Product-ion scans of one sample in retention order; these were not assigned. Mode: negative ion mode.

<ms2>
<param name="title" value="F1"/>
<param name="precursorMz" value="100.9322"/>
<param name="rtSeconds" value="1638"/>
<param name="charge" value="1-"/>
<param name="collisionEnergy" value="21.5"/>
<mass_to_charge>54.976 100.932</mass_to_charge>
<rel_int>1 100</rel_int>
</ms2>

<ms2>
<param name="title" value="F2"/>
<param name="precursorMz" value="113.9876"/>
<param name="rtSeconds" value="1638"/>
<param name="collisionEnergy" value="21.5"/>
<mass_to_charge>57.033 59.049 68.994 69.998 71.012 97.930 113.988</mass_to_charge>
<rel_int>4 7 100 99 4 6 18</rel_int>
</ms2>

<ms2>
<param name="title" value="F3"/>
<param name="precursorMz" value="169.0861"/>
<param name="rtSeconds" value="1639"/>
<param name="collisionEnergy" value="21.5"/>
<mass_to_charge>71.049 97.064 125.059 125.096 134.864 169.086</mass_to_charge>
<rel_int>8 8 9 100 3 36</rel_int>
</ms2>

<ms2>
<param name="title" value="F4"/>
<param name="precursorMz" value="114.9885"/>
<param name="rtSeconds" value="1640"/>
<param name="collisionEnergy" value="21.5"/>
<mass_to_charge>68.994 71.012 71.066 74.978 96.939 97.930 99.924</mass_to_charge>
<rel_int>100 7 23 4 6 14 80</rel_int>
</ms2>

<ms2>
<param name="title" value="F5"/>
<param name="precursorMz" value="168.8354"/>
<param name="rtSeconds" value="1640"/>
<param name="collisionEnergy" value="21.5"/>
<mass_to_charge>55.017 71.049 97.064 111.069 125.060 125.096 147.947 168.835</mass_to_charge>
<rel_int>3 9 3 3 8 100 3 56</rel_int>
</ms2>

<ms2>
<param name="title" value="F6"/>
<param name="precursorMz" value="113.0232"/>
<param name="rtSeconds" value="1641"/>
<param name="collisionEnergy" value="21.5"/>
<mass_to_charge>68.994</mass_to_charge>
<rel_int>100</rel_int>
</ms2>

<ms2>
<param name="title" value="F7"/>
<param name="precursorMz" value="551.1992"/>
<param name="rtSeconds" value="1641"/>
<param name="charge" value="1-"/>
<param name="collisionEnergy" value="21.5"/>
<mass_to_charge>68.994 112.984</mass_to_charge>
<rel_int>10 100</rel_int>
</ms2>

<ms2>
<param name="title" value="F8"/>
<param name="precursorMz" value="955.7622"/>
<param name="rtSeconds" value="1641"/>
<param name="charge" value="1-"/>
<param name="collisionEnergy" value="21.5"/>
<mass_to_charge>67.882 77.110 353.343 433.137 608.853 834.049</mass_to_charge>
<rel_int>75 82 97 90 100 92</rel_int>
</ms2>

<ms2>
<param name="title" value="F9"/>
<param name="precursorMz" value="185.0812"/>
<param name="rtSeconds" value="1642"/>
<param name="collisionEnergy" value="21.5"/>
<mass_to_charge>53.960 57.031 59.012 60.935 97.064 113.060 123.080 125.096 138.890 140.899 141.091 141.904 156.894 185.081</mass_to_charge>
<rel_int>6 6 8 6 9 7 9 30 27 65 77 8 100 59</rel_int>
</ms2>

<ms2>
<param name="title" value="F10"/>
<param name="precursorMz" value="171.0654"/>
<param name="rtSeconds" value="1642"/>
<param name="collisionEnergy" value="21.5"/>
<mass_to_charge>69.910 69.914 76.956 80.903 83.048 109.064 112.984 127.075 127.112 171.066</mass_to_charge>
<rel_int>32 70 15 8 8 15 25 100 13 62</rel_int>
</ms2>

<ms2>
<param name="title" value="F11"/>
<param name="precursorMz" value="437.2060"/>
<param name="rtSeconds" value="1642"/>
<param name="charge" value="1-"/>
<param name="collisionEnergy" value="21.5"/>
<mass_to_charge>63.970 65.562 68.994 70.443 72.379 78.690 81.798 112.984 119.223</mass_to_charge>
<rel_int>3 4 10 28 3 3 4 100 3</rel_int>
</ms2>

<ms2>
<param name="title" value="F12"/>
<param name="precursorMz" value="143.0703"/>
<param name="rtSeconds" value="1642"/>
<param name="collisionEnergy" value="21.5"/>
<mass_to_charge>98.938 99.044 113.925 143.070</mass_to_charge>
<rel_int>57 53 100 77</rel_int>
</ms2>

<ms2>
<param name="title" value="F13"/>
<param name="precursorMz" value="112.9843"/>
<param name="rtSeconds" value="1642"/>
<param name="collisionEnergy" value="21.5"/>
<mass_to_charge>68.994 112.984</mass_to_charge>
<rel_int>100 10</rel_int>
</ms2>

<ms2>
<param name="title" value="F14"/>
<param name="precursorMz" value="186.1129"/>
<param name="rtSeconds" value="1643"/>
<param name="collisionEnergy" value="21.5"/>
<mass_to_charge>59.012 97.914 125.096 139.888 141.904 142.897 158.892 169.087 186.113</mass_to_charge>
<rel_int>2 2 54 3 3 8 18 3 100</rel_int>
</ms2>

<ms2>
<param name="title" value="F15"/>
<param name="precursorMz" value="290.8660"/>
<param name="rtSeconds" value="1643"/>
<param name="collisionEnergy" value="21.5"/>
<mass_to_charge>70.894 112.984 164.888 258.876 258.904 290.868</mass_to_charge>
<rel_int>13 6 12 100 4 3</rel_int>
</ms2>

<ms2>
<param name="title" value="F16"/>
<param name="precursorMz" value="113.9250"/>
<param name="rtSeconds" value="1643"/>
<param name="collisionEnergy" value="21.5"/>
<mass_to_charge>57.033 59.049 68.994 69.998 113.925</mass_to_charge>
<rel_int>4 3 100 93 30</rel_int>
</ms2>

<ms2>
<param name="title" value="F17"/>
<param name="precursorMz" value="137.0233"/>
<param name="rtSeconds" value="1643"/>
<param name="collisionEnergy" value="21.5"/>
<mass_to_charge>55.054 81.939 93.033 108.020 137.023</mass_to_charge>
<rel_int>7 8 85 14 100</rel_int>
</ms2>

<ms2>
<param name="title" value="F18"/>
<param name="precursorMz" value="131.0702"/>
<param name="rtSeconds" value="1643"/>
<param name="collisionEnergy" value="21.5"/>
<mass_to_charge>69.033 85.064 87.044 99.924 113.925 131.070</mass_to_charge>
<rel_int>20 49 100 18 37 76</rel_int>
</ms2>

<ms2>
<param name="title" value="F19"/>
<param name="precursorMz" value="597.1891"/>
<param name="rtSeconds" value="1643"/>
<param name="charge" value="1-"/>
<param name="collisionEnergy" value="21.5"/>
<mass_to_charge>100.932 107.105 112.984 115.919 131.137 158.975 196.247 341.372 371.413 422.313 536.401</mass_to_charge>
<rel_int>21 5 15 49 4 100 5 5 6 5 6</rel_int>
</ms2>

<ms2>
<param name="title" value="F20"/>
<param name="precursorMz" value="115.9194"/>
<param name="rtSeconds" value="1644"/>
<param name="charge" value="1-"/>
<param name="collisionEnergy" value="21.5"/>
<mass_to_charge>99.924 115.919</mass_to_charge>
<rel_int>14 100</rel_int>
</ms2>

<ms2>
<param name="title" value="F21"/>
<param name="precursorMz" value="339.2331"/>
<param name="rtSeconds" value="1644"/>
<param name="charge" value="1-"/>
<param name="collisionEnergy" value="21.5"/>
<mass_to_charge>163.111 339.233</mass_to_charge>
<rel_int>4 100</rel_int>
</ms2>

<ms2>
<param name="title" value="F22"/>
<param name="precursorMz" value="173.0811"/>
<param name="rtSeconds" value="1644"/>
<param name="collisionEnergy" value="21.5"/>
<mass_to_charge>59.012 99.924 111.044 111.080 127.111 129.055 129.091 129.878 145.034 155.070 173.081</mass_to_charge>
<rel_int>6 5 3 57 3 3 5 17 3 3 100</rel_int>
</ms2>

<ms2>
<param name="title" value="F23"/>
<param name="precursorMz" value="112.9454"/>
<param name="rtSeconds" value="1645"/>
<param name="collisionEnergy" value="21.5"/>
<mass_to_charge>68.994</mass_to_charge>
<rel_int>100</rel_int>
</ms2>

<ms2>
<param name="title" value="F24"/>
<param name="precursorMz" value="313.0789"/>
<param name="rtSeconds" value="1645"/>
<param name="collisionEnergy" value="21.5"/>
<mass_to_charge>75.007 91.021 112.984 163.839 255.232 297.047</mass_to_charge>
<rel_int>52 100 4 5 5 5</rel_int>
</ms2>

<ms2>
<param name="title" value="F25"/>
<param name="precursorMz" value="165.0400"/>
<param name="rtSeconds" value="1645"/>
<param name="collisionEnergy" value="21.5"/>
<mass_to_charge>96.959 103.100 121.028 121.064 149.009 165.040</mass_to_charge>
<rel_int>7 5 46 13 100 65</rel_int>
</ms2>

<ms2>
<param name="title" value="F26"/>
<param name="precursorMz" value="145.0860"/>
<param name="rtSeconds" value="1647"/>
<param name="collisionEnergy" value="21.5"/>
<mass_to_charge>83.049 99.080 99.924 100.932 101.059 101.932 115.919 116.919 116.927 145.086</mass_to_charge>
<rel_int>20 7 5 42 17 4 100 10 4 16</rel_int>
</ms2>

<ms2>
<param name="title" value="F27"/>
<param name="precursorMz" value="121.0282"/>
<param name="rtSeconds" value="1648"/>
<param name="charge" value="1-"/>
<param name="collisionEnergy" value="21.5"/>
<mass_to_charge>67.881 70.605 94.028 108.506 111.366 121.028</mass_to_charge>
<rel_int>2 13 2 2 2 100</rel_int>
</ms2>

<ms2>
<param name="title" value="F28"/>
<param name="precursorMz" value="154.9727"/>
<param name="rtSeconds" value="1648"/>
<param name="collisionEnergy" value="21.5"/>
<mass_to_charge>58.990 60.986 68.994 111.044 111.080 112.984 154.972</mass_to_charge>
<rel_int>14 26 17 5 6 100 4</rel_int>
</ms2>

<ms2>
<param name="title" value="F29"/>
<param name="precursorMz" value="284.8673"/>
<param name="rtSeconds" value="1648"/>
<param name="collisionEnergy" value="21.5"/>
<mass_to_charge>112.984 158.889 252.877 263.185</mass_to_charge>
<rel_int>6 10 100 3</rel_int>
</ms2>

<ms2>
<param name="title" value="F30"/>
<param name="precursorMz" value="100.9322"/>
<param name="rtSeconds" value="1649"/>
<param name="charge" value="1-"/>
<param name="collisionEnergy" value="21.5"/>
<mass_to_charge>99.924 100.925 100.932 100.944 100.966 101.023</mass_to_charge>
<rel_int>36 58 100 15 4 3</rel_int>
</ms2>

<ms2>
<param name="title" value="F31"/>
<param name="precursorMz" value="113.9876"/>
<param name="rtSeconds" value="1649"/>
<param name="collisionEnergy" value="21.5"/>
<mass_to_charge>57.033 59.049 68.994 69.998 97.930 113.988</mass_to_charge>
<rel_int>4 3 100 86 5 19</rel_int>
</ms2>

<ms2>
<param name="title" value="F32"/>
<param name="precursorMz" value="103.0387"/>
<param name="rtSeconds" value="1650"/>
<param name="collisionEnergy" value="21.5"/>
<mass_to_charge>57.033 59.049 61.987 103.039</mass_to_charge>
<rel_int>100 22 11 24</rel_int>
</ms2>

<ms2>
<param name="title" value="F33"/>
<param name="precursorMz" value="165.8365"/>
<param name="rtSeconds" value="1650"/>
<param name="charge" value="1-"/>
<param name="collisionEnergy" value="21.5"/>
<mass_to_charge>101.137 122.060 149.009 150.009 165.836</mass_to_charge>
<rel_int>2 4 3 3 100</rel_int>
</ms2>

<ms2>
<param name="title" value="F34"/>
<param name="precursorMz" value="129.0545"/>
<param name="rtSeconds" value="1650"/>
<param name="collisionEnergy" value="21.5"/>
<mass_to_charge>61.987 70.998 85.028 90.978 101.023 113.034 129.055</mass_to_charge>
<rel_int>28 100 87 23 25 21 30</rel_int>
</ms2>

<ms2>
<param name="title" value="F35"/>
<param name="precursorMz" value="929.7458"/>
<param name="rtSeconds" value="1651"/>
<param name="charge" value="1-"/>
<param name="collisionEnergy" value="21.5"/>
<mass_to_charge>96.870 267.818 271.807 327.946 353.346 395.004 490.395 495.437 672.434 754.207</mass_to_charge>
<rel_int>60 60 64 83 100 64 64 68 65 81</rel_int>
</ms2>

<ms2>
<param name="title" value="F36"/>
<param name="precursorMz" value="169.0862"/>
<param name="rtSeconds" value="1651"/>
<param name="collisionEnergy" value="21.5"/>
<mass_to_charge>71.049 97.064 118.018 123.080 125.060 125.096 127.154 169.086</mass_to_charge>
<rel_int>8 4 3 4 8 100 3 40</rel_int>
</ms2>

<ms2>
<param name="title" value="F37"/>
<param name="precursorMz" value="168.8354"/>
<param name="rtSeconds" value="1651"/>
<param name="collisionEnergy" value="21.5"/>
<mass_to_charge>71.049 97.064 123.080 125.059 125.096 141.092 160.008 168.835</mass_to_charge>
<rel_int>8 3 4 5 78 2 3 100</rel_int>
</ms2>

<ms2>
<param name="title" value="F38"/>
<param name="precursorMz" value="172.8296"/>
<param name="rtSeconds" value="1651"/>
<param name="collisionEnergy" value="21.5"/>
<mass_to_charge>59.012 66.053 108.137 111.080 112.985 129.054 129.091 129.878 154.946 156.893 172.830</mass_to_charge>
<rel_int>4 2 2 46 5 3 4 9 3 3 100</rel_int>
</ms2>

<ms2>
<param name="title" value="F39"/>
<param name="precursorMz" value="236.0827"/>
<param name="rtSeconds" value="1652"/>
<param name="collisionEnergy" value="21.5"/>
<mass_to_charge>87.924 91.930 103.919 107.925 145.930 146.938 162.892 174.009 176.024 178.040 190.928 203.864 203.940 236.085</mass_to_charge>
<rel_int>9 18 72 9 20 10 11 24 84 100 19 11 23 18</rel_int>
</ms2>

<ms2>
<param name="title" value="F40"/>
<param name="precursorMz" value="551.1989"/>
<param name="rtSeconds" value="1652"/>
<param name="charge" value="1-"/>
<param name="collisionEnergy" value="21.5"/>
<mass_to_charge>68.994 112.984</mass_to_charge>
<rel_int>11 100</rel_int>
</ms2>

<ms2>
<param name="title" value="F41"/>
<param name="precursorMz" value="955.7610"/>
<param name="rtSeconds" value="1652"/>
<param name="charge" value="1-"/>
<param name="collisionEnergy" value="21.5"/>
<mass_to_charge>67.364 70.278 72.532 151.733 353.343</mass_to_charge>
<rel_int>11 100 11 11 15</rel_int>
</ms2>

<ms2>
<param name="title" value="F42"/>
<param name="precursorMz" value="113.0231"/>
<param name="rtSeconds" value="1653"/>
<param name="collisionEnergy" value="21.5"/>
<mass_to_charge>68.994</mass_to_charge>
<rel_int>100</rel_int>
</ms2>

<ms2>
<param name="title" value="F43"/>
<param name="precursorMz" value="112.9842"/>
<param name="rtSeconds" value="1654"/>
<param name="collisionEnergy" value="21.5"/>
<mass_to_charge>68.994 112.984</mass_to_charge>
<rel_int>100 10</rel_int>
</ms2>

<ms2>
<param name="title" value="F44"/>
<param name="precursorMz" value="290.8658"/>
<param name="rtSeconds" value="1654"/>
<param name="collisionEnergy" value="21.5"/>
<mass_to_charge>112.984 164.888 258.876</mass_to_charge>
<rel_int>7 9 100</rel_int>
</ms2>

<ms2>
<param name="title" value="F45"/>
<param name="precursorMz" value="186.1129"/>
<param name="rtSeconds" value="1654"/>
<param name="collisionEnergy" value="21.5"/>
<mass_to_charge>99.924 100.019 115.919 125.096 127.888 135.122 139.888 142.094 142.897 158.892 169.086 186.113</mass_to_charge>
<rel_int>2 2 2 56 4 2 4 2 17 23 2 100</rel_int>
</ms2>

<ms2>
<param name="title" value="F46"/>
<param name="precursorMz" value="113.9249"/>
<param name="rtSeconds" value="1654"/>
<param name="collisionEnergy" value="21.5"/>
<mass_to_charge>57.033 59.049 68.994 69.998 113.925</mass_to_charge>
<rel_int>3 4 100 84 32</rel_int>
</ms2>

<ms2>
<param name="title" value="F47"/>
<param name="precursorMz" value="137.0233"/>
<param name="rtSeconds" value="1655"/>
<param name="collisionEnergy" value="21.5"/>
<mass_to_charge>93.033 108.021 108.898 137.023</mass_to_charge>
<rel_int>100 27 12 90</rel_int>
</ms2>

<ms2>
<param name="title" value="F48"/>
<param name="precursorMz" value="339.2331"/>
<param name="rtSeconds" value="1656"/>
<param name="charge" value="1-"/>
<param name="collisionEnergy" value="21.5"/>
<mass_to_charge>163.111 339.233</mass_to_charge>
<rel_int>4 100</rel_int>
</ms2>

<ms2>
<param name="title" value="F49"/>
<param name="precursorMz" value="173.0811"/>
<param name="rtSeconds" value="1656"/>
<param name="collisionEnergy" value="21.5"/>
<mass_to_charge>59.012 69.039 99.924 111.080 112.984 116.927 127.111 128.880 129.055 129.090 129.878 164.913 173.081</mass_to_charge>
<rel_int>9 3 5 64 6 3 4 5 7 5 9 3 100</rel_int>
</ms2>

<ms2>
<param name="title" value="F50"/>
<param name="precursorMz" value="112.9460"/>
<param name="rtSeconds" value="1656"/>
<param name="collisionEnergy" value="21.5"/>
<mass_to_charge>68.994</mass_to_charge>
<rel_int>100</rel_int>
</ms2>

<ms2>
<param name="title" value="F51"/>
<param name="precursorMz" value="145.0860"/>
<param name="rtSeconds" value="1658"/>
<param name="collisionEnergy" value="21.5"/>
<mass_to_charge>83.049 99.080 99.924 100.932 101.059 101.932 115.919 116.919 116.927 145.086</mass_to_charge>
<rel_int>17 8 6 35 17 3 100 8 4 12</rel_int>
</ms2>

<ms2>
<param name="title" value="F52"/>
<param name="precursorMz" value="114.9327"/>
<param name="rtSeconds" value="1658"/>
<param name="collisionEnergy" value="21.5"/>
<mass_to_charge>59.049 68.977 68.982 68.994 71.048 97.930 99.924 114.933</mass_to_charge>
<rel_int>4 37 95 74 5 12 53 100</rel_int>
</ms2>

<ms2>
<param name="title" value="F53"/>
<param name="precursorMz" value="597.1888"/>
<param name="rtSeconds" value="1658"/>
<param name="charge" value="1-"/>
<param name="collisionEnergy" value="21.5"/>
<mass_to_charge>58.901 100.932 112.984 115.919 158.975 243.234 296.948 351.687</mass_to_charge>
<rel_int>4 20 16 55 100 3 4 4</rel_int>
</ms2>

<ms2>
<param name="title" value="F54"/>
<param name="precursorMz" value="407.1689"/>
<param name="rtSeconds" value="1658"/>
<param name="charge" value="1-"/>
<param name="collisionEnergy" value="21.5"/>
<mass_to_charge>61.948 63.040 68.994 112.984 126.875 262.006</mass_to_charge>
<rel_int>6 6 11 100 7 7</rel_int>
</ms2>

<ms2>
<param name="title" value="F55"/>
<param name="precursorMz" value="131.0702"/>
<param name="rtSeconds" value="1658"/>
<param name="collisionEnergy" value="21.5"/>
<mass_to_charge>64.079 85.064 87.044 99.924 113.925 131.070</mass_to_charge>
<rel_int>11 48 100 26 45 52</rel_int>
</ms2>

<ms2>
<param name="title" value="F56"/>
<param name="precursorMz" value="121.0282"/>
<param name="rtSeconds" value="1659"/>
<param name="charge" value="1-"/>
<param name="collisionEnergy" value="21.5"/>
<mass_to_charge>70.781 70.785 76.314 94.028 115.103 121.028</mass_to_charge>
<rel_int>3 11 2 3 2 100</rel_int>
</ms2>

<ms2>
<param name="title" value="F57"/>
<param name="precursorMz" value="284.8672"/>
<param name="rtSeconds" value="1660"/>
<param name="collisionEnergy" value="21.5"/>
<mass_to_charge>112.985 158.889 223.028 252.877 252.903</mass_to_charge>
<rel_int>6 11 5 100 6</rel_int>
</ms2>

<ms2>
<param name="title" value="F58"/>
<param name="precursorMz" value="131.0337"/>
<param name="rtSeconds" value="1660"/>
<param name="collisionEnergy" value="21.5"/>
<mass_to_charge>70.054 85.064 87.044 95.933 99.924 108.034 113.925 131.034</mass_to_charge>
<rel_int>10 53 100 11 30 11 53 50</rel_int>
</ms2>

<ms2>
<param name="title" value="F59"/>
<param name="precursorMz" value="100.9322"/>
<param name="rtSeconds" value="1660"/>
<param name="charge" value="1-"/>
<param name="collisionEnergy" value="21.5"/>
<mass_to_charge>57.033 57.993 100.932</mass_to_charge>
<rel_int>2 1 100</rel_int>
</ms2>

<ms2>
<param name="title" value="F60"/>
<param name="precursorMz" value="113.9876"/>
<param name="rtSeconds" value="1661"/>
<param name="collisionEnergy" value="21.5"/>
<mass_to_charge>59.049 68.994 69.998 97.930 113.988</mass_to_charge>
<rel_int>5 100 86 5 18</rel_int>
</ms2>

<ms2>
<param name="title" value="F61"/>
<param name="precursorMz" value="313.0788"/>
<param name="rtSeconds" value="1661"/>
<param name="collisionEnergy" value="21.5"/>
<mass_to_charge>75.007 91.021 93.000 163.840 255.232 297.049</mass_to_charge>
<rel_int>38 100 3 3 7 8</rel_int>
</ms2>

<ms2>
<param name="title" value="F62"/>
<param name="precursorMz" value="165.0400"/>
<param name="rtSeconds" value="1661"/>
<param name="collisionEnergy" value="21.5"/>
<mass_to_charge>70.048 70.053 93.033 121.028 149.008 165.040</mass_to_charge>
<rel_int>29 18 6 31 100 69</rel_int>
</ms2>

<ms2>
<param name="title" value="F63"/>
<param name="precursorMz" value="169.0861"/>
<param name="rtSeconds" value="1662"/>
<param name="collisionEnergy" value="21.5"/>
<mass_to_charge>57.890 71.049 84.937 97.064 123.080 125.060 125.096 134.865 169.086</mass_to_charge>
<rel_int>4 5 3 7 5 8 100 4 38</rel_int>
</ms2>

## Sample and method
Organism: Solanum lycopersicum
MS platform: Thermo Q Exactive Plus Orbitrap
Preparation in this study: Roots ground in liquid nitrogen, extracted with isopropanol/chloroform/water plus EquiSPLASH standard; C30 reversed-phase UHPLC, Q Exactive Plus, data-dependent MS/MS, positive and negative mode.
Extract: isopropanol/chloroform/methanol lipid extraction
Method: C30 reversed phase, negative mode
Treatment: hypoxia (48 h waterlogging)
Material: roots
Strain: Moneymaker
Project: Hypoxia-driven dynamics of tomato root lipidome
